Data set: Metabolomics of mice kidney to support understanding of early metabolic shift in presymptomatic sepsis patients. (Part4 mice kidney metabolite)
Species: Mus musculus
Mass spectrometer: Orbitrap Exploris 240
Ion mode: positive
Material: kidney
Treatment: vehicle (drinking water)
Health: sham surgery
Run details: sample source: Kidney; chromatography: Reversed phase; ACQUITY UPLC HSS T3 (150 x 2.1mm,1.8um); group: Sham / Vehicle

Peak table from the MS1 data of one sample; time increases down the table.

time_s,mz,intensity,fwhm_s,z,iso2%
8,132.958,6.7e5,5,-,-
9,118.086,9.3e5,13,-,-
10,117.959,5.8e5,6,-,-
10,80.049,3.4e5,23,1,-
13,159.013,7.5e5,32,-,-
14,150.969,6.7e5,8,-,-
15,431.819,3.8e5,34,-,-
16,89.964,5.7e5,5,-,-
18,79.956,4.9e5,13,-,-
18,264.873,4.6e5,9,1,7
19,117.959,2.4e6,6,1,8
19,132.958,1.8e6,8,1,-
19,150.969,9.9e5,5,1,2
19,89.964,7.5e5,3,-,-
19,135.969,4.5e5,42,-,-
19,191.972,4.4e5,35,-,-
19,263.889,3.9e5,9,1,16
19,73.969,3.8e5,11,-,-
19,104.963,3.6e5,11,-,-
23,118.086,7.7e5,4,-,-
26,117.959,1.3e6,3,-,-
28,118.086,8.1e5,7,-,-
33,118.086,7.7e5,4,-,-
36,118.086,8.1e5,15,-,-
37,117.959,1.5e6,12,-,-
47,117.959,1.5e6,10,-,-
47,89.964,7.1e5,15,1,2
52,89.964,7.4e5,4,-,-
53,117.959,1.5e6,4,-,-
55,129.139,3.1e6,3,1,-
55,305.148,7.3e5,3,1,40
55,265.145,5.9e5,3,1,46
55,293.119,5.6e5,3,1,54
55,303.148,5.5e5,3,1,-
55,204.220,4.1e5,3,-,-
55,112.112,3.1e5,3,-,-
57,72.081,6.1e5,2,-,-
59,118.086,8.4e5,13,-,-
60,84.960,3.7e6,3,1,2
60,102.970,1.5e6,4,-,-
60,248.900,7.3e5,4,1,6
61,216.951,2.9e6,3,1,12
61,232.928,2.4e6,3,1,2
61,119.019,2.4e6,3,1,16
61,234.961,1.9e6,3,1,14
61,214.918,1.6e6,3,-,-
61,101.008,1.4e6,3,1,14
61,148.976,1.4e6,3,1,-
61,116.986,1.1e6,3,-,-
61,105.003,1.1e6,3,1,15
61,132.998,8.6e5,3,1,43
61,218.984,8.6e5,3,1,28
61,250.939,7.0e5,3,-,-
61,346.909,6.5e5,3,1,-
61,114.988,4.8e5,3,1,-
61,198.940,4.6e5,3,-,-
61,68.982,4.6e5,3,1,12
61,362.886,4.4e5,3,-,-
61,232.999,3.7e5,3,1,22
61,458.856,3.7e5,3,1,16
61,218.186,3.5e5,3,-,-
61,120.020,3.0e5,3,-,-
62,89.107,5.6e5,2,-,-
63,627.201,3.9e5,3,-,-
64,133.097,1.1e6,3,-,-
64,116.071,1.0e6,3,-,-
64,163.108,4.9e5,3,-,-
64,115.087,4.0e5,3,-,-
65,169.095,3.0e6,4,-,-
65,191.077,2.7e6,3,-,-
65,130.086,2.4e6,5,1,-
65,298.187,1.3e6,3,1,-
65,84.081,4.2e5,5,-,-
65,212.852,3.4e6,2,-,-
65,164.930,2.6e6,3,-,-
65,90.977,2.0e6,3,-,-
65,124.923,1.7e6,2,-,-
65,226.951,1.6e6,3,-,-
65,174.938,1.6e6,3,-,-
65,174.896,1.6e6,3,-,-
65,142.948,1.4e6,3,-,-
65,158.922,1.2e6,3,-,-
65,185.069,1.1e6,3,-,-
65,198.876,9.6e5,2,-,-
65,276.871,9.4e5,3,-,-
65,158.964,9.3e5,3,-,-
65,120.966,7.7e5,3,-,-
65,278.881,7.6e5,2,-,-
65,316.837,7.3e5,2,-,-
65,300.863,6.6e5,2,-,-
65,316.879,6.6e5,4,-,-
65,214.850,6.2e5,2,-,-
65,294.855,5.4e5,3,-,-
65,182.902,4.6e5,2,-,-
65,320.869,3.8e5,3,-,-
66,114.893,1.1e6,2,-,-
66,84.911,3.6e5,3,-,-
67,112.896,3.3e6,2,-,-
67,263.013,1.2e6,3,-,-
67,278.987,1.1e6,3,-,-
67,76.039,3.1e6,3,-,-
67,412.113,1.9e6,3,1,-
67,285.121,1.1e6,3,-,-
67,201.934,7.9e5,2,-,-
67,217.032,7.2e5,3,-,-
67,98.984,4.7e5,3,-,-
67,195.003,2.8e5,2,-,-
67,171.017,2.8e5,2,-,-
68,148.004,3.1e6,3,-,-
68,163.978,1.4e6,3,-,-
68,185.960,1.2e6,3,-,-
68,88.039,1.2e6,3,-,-
68,161.128,9.9e5,3,-,-
68,169.986,8.6e5,3,-,-
68,178.059,4.8e5,2,-,-
68,173.021,4.8e5,4,-,-
68,74.024,3.8e5,3,-,-
68,273.019,3.1e5,3,-,-
68,155.043,3.0e5,3,-,-
68,213.098,2.8e5,3,-,-
69,251.037,2.4e6,3,-,-
69,134.045,2.2e6,3,1,-
69,133.061,2.0e6,3,1,-
69,108.011,1.0e6,3,-,-
69,398.033,5.9e5,3,-,-
69,116.034,5.6e5,3,-,-
69,157.074,4.6e5,3,-,-
69,87.055,4.3e5,3,-,-
69,95.060,4.2e5,3,-,-
69,212.077,4.0e5,4,-,-
69,376.051,3.3e5,2,-,-
69,127.021,2.8e5,3,-,-
69,282.155,4.8e5,3,-,-
69,373.068,4.5e5,3,-,-
69,262.140,4.0e5,3,-,-
69,196.968,3.8e5,4,-,-
69,310.113,3.7e5,4,-,-
70,272.089,3.5e6,3,1,-
70,243.109,2.0e6,3,1,-
70,175.144,1.5e6,3,-,-
70,218.150,6.9e5,6,1,-
70,290.100,4.7e5,3,-,-
70,297.105,3.4e5,3,-,-
71,309.166,3.9e6,5,1,2
71,219.134,1.0e6,3,-,-
71,84.044,6.7e5,4,-,-
71,279.155,6.6e5,3,-,-
71,189.980,5.0e5,3,-,-
71,248.160,4.2e5,3,-,-
71,91.058,3.8e5,3,-,-
71,148.097,6.4e5,3,-,-
71,276.155,4.2e5,5,-,-
71,236.113,4.0e5,5,-,-
71,326.108,3.4e5,3,-,-
71,184.064,3.2e5,3,-,-
72,74.060,2.8e6,3,-,-
72,177.087,1.4e6,3,-,-
72,227.114,1.3e6,3,1,-
72,132.065,7.0e5,3,-,-
72,159.076,2.8e5,3,-,-
72,120.107,1.4e6,3,-,-
72,103.095,1.2e6,3,-,-
72,122.106,8.8e5,3,-,-
72,237.181,6.8e5,3,-,-
72,275.173,5.6e5,2,-,-
72,203.139,4.6e5,3,-,-
72,314.171,2.8e5,3,-,-
73,84.044,3.4e6,3,1,-
73,116.071,1.4e6,3,-,-
73,120.096,1.4e6,3,-,-
73,158.092,1.3e6,3,-,-
73,162.124,1.2e6,4,-,-
73,120.106,1.2e6,3,-,-
73,176.116,8.9e5,3,-,-
73,76.076,6.9e5,3,-,-
73,210.134,5.0e5,3,-,-
74,157.170,3.5e6,3,1,-
74,102.055,3.4e6,4,1,-
74,198.124,2.5e6,3,-,-
74,180.087,1.7e6,3,-,-
74,247.985,8.1e5,3,-,-
74,349.033,7.7e5,3,-,-
74,153.092,6.7e5,3,-,-
74,164.109,6.0e5,2,-,-
74,85.028,5.1e5,4,-,-
74,145.049,4.9e5,3,-,-
74,280.995,3.7e5,5,-,-
74,140.143,3.5e5,3,-,-
74,163.060,3.4e5,5,-,-
74,224.113,3.4e5,3,-,-
74,255.065,3.1e5,3,-,-
74,198.097,3.2e6,3,-,-
74,264.108,2.3e6,3,-,-
74,124.087,2.0e6,3,-,-
74,104.071,1.2e6,3,-,-
74,183.086,5.9e5,3,-,-
74,207.098,5.1e5,4,-,-
74,132.102,5.0e5,3,-,-
74,232.140,4.6e5,5,-,-
74,134.118,4.5e5,5,-,-
